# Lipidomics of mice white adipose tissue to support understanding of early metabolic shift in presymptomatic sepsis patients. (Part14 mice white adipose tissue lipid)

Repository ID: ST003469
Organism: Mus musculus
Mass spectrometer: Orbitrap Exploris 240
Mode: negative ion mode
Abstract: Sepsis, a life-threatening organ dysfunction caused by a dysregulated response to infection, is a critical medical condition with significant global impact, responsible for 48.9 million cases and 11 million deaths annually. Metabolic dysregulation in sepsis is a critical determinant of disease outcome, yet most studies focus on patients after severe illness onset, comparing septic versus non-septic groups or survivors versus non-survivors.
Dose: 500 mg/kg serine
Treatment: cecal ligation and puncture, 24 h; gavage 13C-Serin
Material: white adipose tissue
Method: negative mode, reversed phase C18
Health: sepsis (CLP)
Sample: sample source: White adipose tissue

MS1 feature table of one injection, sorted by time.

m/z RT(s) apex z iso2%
200.806 32 1.8e5 - -
243.820 33 1.0e6 - -
257.819 33 5.7e5 - -
255.822 33 5.4e5 - -
221.889 33 2.1e5 - -
259.816 33 1.9e5 - -
219.892 33 1.9e5 - -
341.913 33 1.8e5 - -
339.916 33 1.5e5 - -
228.846 34 9.2e5 - -
242.898 34 7.5e5 - -
230.843 34 6.4e5 - -
244.895 34 5.3e5 - -
206.855 34 4.4e5 - -
265.904 34 3.2e5 - -
278.828 34 2.6e5 - -
280.825 34 2.1e5 - -
252.927 34 1.5e5 - -
291.885 38 5.5e5 1 78
282.989 38 4.9e5 1 -
301.914 38 3.3e5 - -
327.862 38 2.3e5 - -
300.999 38 1.9e5 - -
228.960 38 5.4e5 - -
221.025 38 3.1e5 - -
337.890 38 2.1e5 - -
251.966 38 1.8e5 - -
339.887 38 1.7e5 - -
312.912 38 1.5e5 - -
296.987 38 1.4e5 - -
375.932 39 1.2e6 1 44
289.906 39 1.2e6 1 68
384.000 39 1.0e6 1 17
365.903 39 1.0e6 1 77
339.955 39 8.3e5 1 -
385.961 39 5.5e5 1 -
283.006 39 4.9e5 1 -
225.008 39 3.7e5 - -
224.027 39 3.5e5 - -
230.958 39 3.3e5 - -
342.992 39 3.1e5 1 -
225.025 39 2.8e5 - -
421.956 39 2.6e5 - -
254.937 39 2.3e5 - -
255.945 39 2.1e5 - -
369.897 39 2.1e5 - -
497.954 39 2.0e5 - -
403.032 39 1.9e5 1 -
325.017 39 1.9e5 - -
349.916 39 1.9e5 - -
219.060 39 1.8e5 - -
479.030 39 1.7e5 - -
431.985 39 1.7e5 - -
309.963 39 1.3e6 1 7
301.931 39 9.9e5 1 -
459.998 39 8.2e5 1 21
535.996 39 7.0e5 1 28
282.009 39 6.8e5 - -
242.176 39 3.1e5 - -
355.047 39 2.4e5 - -
241.039 39 2.1e5 - -
297.939 39 1.8e5 - -
293.899 39 1.7e5 - -
253.015 39 1.6e5 - -
265.974 39 1.6e5 - -
297.022 39 1.5e5 - -
319.080 40 2.5e5 - -
610.015 40 2.5e5 1 -
327.015 41 1.5e5 - -
534.018 41 1.5e5 - -
341.049 42 1.9e5 - -
232.764 43 3.8e5 - -
234.761 43 3.2e5 - -
401.949 43 2.6e5 - -
411.979 43 1.7e5 - -
433.006 43 1.6e5 - -
439.922 43 4.7e5 - -
441.919 43 3.9e5 1 33
684.034 43 3.9e5 1 47
407.940 43 2.2e5 - -
323.970 44 6.9e5 1 42
304.958 44 2.7e5 - -
374.244 44 2.0e5 - -
317.037 44 1.5e5 - -
298.047 45 1.1e6 - -
299.044 45 8.0e5 - -
574.038 45 7.8e5 1 98
209.155 45 5.4e5 - -
315.058 45 5.0e5 1 -
253.144 45 3.8e5 - -
371.041 45 3.4e5 - -
382.949 45 3.3e5 - -
351.034 45 3.2e5 - -
420.250 45 3.0e5 - -
267.002 45 2.8e5 - -
373.045 45 2.7e5 - -
210.884 45 2.6e5 - -
434.872 45 2.5e5 - -
397.002 45 2.3e5 - -
670.252 45 2.1e5 - -
201.071 45 1.9e5 - -
433.964 45 1.1e6 1 -
203.087 45 1.0e6 - -
297.107 45 9.2e5 1 -
423.935 45 8.4e5 1 50
538.062 45 6.3e5 1 59
405.011 45 6.2e5 1 -
338.984 45 4.8e5 - -
451.969 45 4.4e5 1 -
203.074 45 4.1e5 - -
321.982 45 4.0e5 - -
226.007 45 3.6e5 - -
384.950 45 3.5e5 - -
227.005 45 3.0e5 - -
476.011 45 2.7e5 - -
248.900 45 2.1e5 - -
427.990 45 1.9e5 - -
353.031 45 1.6e5 - -
310.870 45 1.5e5 - -
225.025 46 1.1e6 - -
381.987 46 8.4e5 1 -
327.034 46 7.2e5 1 53
399.036 46 6.9e5 1 -
328.956 46 6.2e5 - -
459.980 46 5.2e5 - -
241.057 46 5.2e5 - -
240.059 46 5.0e5 - -
339.056 46 3.8e5 - -
502.859 46 2.8e5 - -
330.953 46 2.7e5 - -
417.961 46 2.6e5 - -
329.964 46 2.3e5 - -
429.050 46 2.0e5 - -
227.494 46 1.9e5 - -
375.024 46 1.6e5 - -
339.992 46 1.6e5 - -
294.885 46 1.6e5 - -
660.222 46 1.5e5 - -
431.026 47 1.3e6 1 18
371.958 47 1.2e6 1 -
449.951 47 7.8e5 1 40
396.959 47 6.0e5 - -
400.972 47 3.2e5 - -
570.846 47 2.2e5 - -
398.036 47 2.2e5 - -
441.940 47 2.0e5 - -
265.148 47 9.7e5 - -
367.918 47 7.7e5 1 -
377.946 47 5.6e5 1 -
386.930 47 2.5e5 - -
361.929 47 2.4e5 - -
388.927 47 1.6e5 - -
390.943 47 1.5e5 - -
465.982 47 1.5e5 - -
297.153 48 5.4e5 - -
549.090 49 1.1e6 1 32
513.941 49 2.4e5 - -
603.991 49 1.3e6 1 81
818.110 49 1.2e6 1 51
371.066 49 8.6e5 1 27
285.065 49 6.6e5 - -
622.052 49 6.2e5 1 -
612.023 49 6.0e5 1 -
413.923 49 5.5e5 - -
283.067 49 4.1e5 - -
434.010 49 3.4e5 - -
607.987 49 3.0e5 - -
683.055 49 2.8e5 1 -
469.021 49 2.7e5 - -
638.101 49 2.5e5 - -
230.766 49 2.4e5 - -
459.912 49 2.2e5 - -
596.053 49 1.9e5 - -
471.938 49 1.8e5 - -
399.901 50 9.7e5 1 107
415.086 50 6.5e5 - -
451.016 50 5.6e5 1 -
391.964 50 5.5e5 1 37
401.992 50 5.5e5 1 -
469.941 50 4.6e5 - -
403.895 50 4.2e5 - -
682.055 50 3.8e5 - -
417.046 50 3.5e5 - -
407.932 50 3.1e5 1 -
445.041 50 2.6e5 1 -
487.993 51 9.4e5 1 21
530.086 51 8.0e5 1 51
540.115 51 5.7e5 - -
511.162 51 4.5e5 1 -
461.910 51 1.8e5 - -
317.101 51 1.3e6 1 -
477.964 51 1.1e6 1 51
459.040 51 1.1e6 1 23
325.996 51 6.4e5 - -
336.025 51 5.9e5 - -
327.993 51 4.6e5 - -
346.054 51 2.8e5 - -
414.995 51 2.6e5 - -
338.022 51 2.0e5 - -
494.109 51 1.9e5 - -
309.174 52 3.1e5 - -
311.169 53 1.2e6 1 -
642.033 53 9.8e5 1 66
299.026 53 7.1e5 1 16
623.109 53 5.5e5 - -
568.128 53 4.8e5 - -
604.105 53 2.8e5 - -
712.029 53 2.3e5 - -
441.937 53 1.2e6 1 11
445.976 53 9.6e5 1 -
451.966 53 8.9e5 1 -
606.057 53 6.8e5 1 39
313.078 53 6.5e5 1 20
456.005 53 6.2e5 1 -
470.978 53 6.0e5 1 -
507.983 53 6.0e5 1 18
297.047 53 4.9e5 1 -
497.954 53 4.5e5 1 66
525.988 53 3.7e5 1 -
473.054 53 3.5e5 - -
716.052 53 3.3e5 1 69
651.123 53 3.2e5 1 -
460.950 53 3.2e5 1 54
756.075 53 2.8e5 - -
515.959 53 2.7e5 - -
474.991 53 2.6e5 - -
497.034 53 2.6e5 1 -
421.226 53 2.5e5 - -
445.059 53 2.4e5 - -
697.127 53 2.1e5 - -
472.055 53 1.9e5 - -
479.030 53 1.9e5 - -
491.979 53 1.7e5 - -
413.003 53 1.5e5 - -
740.043 54 3.1e5 1 -
535.020 54 2.3e5 - -
489.014 55 4.0e5 - -
353.200 55 2.2e5 - -
209.013 55 9.6e5 - -
666.060 55 8.1e5 1 37
423.927 56 1.0e6 1 83
427.922 56 1.9e5 - -
431.961 56 1.5e5 - -
491.999 57 1.6e5 - -
473.074 58 2.0e5 1 -
325.184 59 9.2e5 1 -
224.027 59 4.0e5 - -
293.179 59 3.3e5 - -
402.974 59 1.9e5 - -
562.012 60 4.6e5 1 29
207.837 60 3.5e5 - -
205.840 60 3.2e5 - -
533.059 60 3.2e5 1 33
233.155 60 2.5e5 - -
501.099 60 1.9e5 - -
507.939 60 1.3e6 1 53
497.910 60 5.4e5 - -
499.907 60 4.9e5 1 -
612.331 60 2.3e5 1 -
740.042 60 2.3e5 1 40
489.049 61 4.3e5 1 -
359.083 61 2.7e5 - -
519.006 61 1.8e5 1 -
518.003 61 1.7e5 - -
225.897 61 1.6e5 - -
219.845 62 4.3e5 - -
507.974 62 3.5e5 1 -
215.868 62 2.8e5 - -
497.948 62 2.0e5 - -
474.998 62 1.7e5 - -
524.278 62 4.1e5 - -
475.053 62 2.6e5 - -
565.012 62 2.0e5 - -
533.998 63 9.4e5 1 25
756.072 63 3.2e5 - -
477.050 63 2.0e5 - -
425.053 64 8.5e5 1 58
517.935 64 6.2e5 - -
588.330 64 5.4e5 - -
573.031 64 1.6e5 - -
203.087 64 9.2e5 - -
801.138 64 4.1e5 1 -
754.094 64 3.3e5 1 -
203.074 64 2.9e5 - -
546.073 64 2.2e5 - -
487.022 64 1.5e5 - -
310.931 64 1.4e5 - -
864.089 65 1.2e6 - -
814.061 65 1.2e6 1 60
865.090 65 1.1e6 - -
845.165 65 9.9e5 1 86
571.973 65 8.5e5 1 50
530.023 65 7.9e5 1 -
582.002 65 7.7e5 1 24
517.968 65 6.1e5 1 21
826.118 65 4.7e5 1 -
547.073 65 4.5e5 1 29
600.007 65 4.4e5 1 -
552.273 65 4.4e5 - -
534.969 65 3.9e5 - -
549.009 65 3.6e5 - -
571.054 65 3.5e5 1 -
519.078 65 3.2e5 1 -
477.067 65 3.2e5 - -
536.966 65 3.0e5 - -
475.071 65 2.6e5 1 -
694.289 65 2.5e5 - -
535.969 65 2.3e5 - -
547.938 65 2.2e5 - -
624.049 65 2.2e5 - -
538.980 65 2.1e5 - -
565.997 65 2.0e5 3 -
501.904 65 2.0e5 - -
201.071 65 1.6e5 - -
515.957 66 1.3e6 1 -
519.995 66 9.3e5 1 -
500.278 66 6.3e5 1 -
544.997 66 5.5e5 1 -
508.939 66 4.2e5 - -
509.966 66 3.8e5 1 -
553.048 66 3.4e5 - -
498.910 66 2.4e5 - -
549.936 66 2.2e5 - -
221.155 66 6.0e5 - -
589.979 66 3.1e5 1 -
850.037 66 1.6e5 1 -
339.199 67 4.6e5 1 -
419.050 67 2.7e5 - -
537.017 67 1.9e5 - -
476.278 68 6.1e5 1 -
543.915 68 1.7e5 - -
551.983 68 4.3e5 1 55
533.058 68 3.3e5 1 37
207.976 68 1.5e5 - -
528.273 69 4.9e5 1 -
609.038 70 6.6e5 1 28
617.934 70 2.7e5 1 86
627.963 70 1.8e5 1 55
204.974 71 1.5e5 - -
217.866 72 2.8e5 - -
229.874 72 1.8e5 - -
221.842 74 3.9e5 - -
207.837 74 3.9e5 - -
626.002 74 2.7e5 1 61
636.031 74 2.2e5 1 38
607.077 74 2.1e5 1 31
229.920 76 1.7e5 - -
518.004 76 1.2e6 1 -
497.946 76 9.7e5 1 83
283.031 76 4.5e5 - -
205.840 76 3.7e5 - -
501.941 76 2.4e5 1 -
573.926 76 1.6e5 - -
505.980 76 1.5e5 1 -
563.033 77 4.1e5 1 -
215.868 77 3.4e5 - -
571.929 77 2.0e5 - -
341.049 78 3.0e5 - -
219.845 78 5.9e5 - -
540.186 78 4.4e5 1 53
473.282 78 1.6e5 - -
576.163 78 1.6e5 1 88
550.215 78 1.6e5 1 -
210.950 79 7.3e5 - -
221.025 79 3.2e5 - -
225.897 79 1.7e5 - -
562.012 81 1.3e6 1 29
579.063 81 8.0e5 1 25
566.346 81 6.6e5 1 9
417.135 81 5.7e5 1 -
499.072 81 5.2e5 1 50
597.988 81 5.2e5 1 43
436.059 81 4.1e5 1 30
463.095 81 3.9e5 - -
591.955 81 3.8e5 1 -
375.041 81 3.6e5 - -
519.996 81 3.5e5 - -
426.031 81 3.3e5 1 78
904.111 81 3.0e5 1 79
530.024 81 1.9e5 1 -
507.061 81 1.7e5 1 -
446.088 81 1.7e5 - -
551.069 81 1.6e5 1 -
549.988 81 1.6e5 - -
299.044 82 2.8e5 - -
563.068 82 2.5e5 1 26
581.997 82 2.4e5 1 -
828.113 82 2.4e5 1 52
571.972 82 2.3e5 1 65
544.997 82 2.1e5 1 32
256.955 82 6.3e5 - -
515.956 82 4.5e5 1 16
571.929 84 1.2e6 1 88
575.923 84 3.5e5 - -
902.131 84 5.7e5 1 66
962.098 84 4.8e5 1 79
225.008 85 1.2e6 - -
298.047 85 5.0e5 - -
619.016 85 4.4e5 - -
663.997 85 3.7e5 1 -
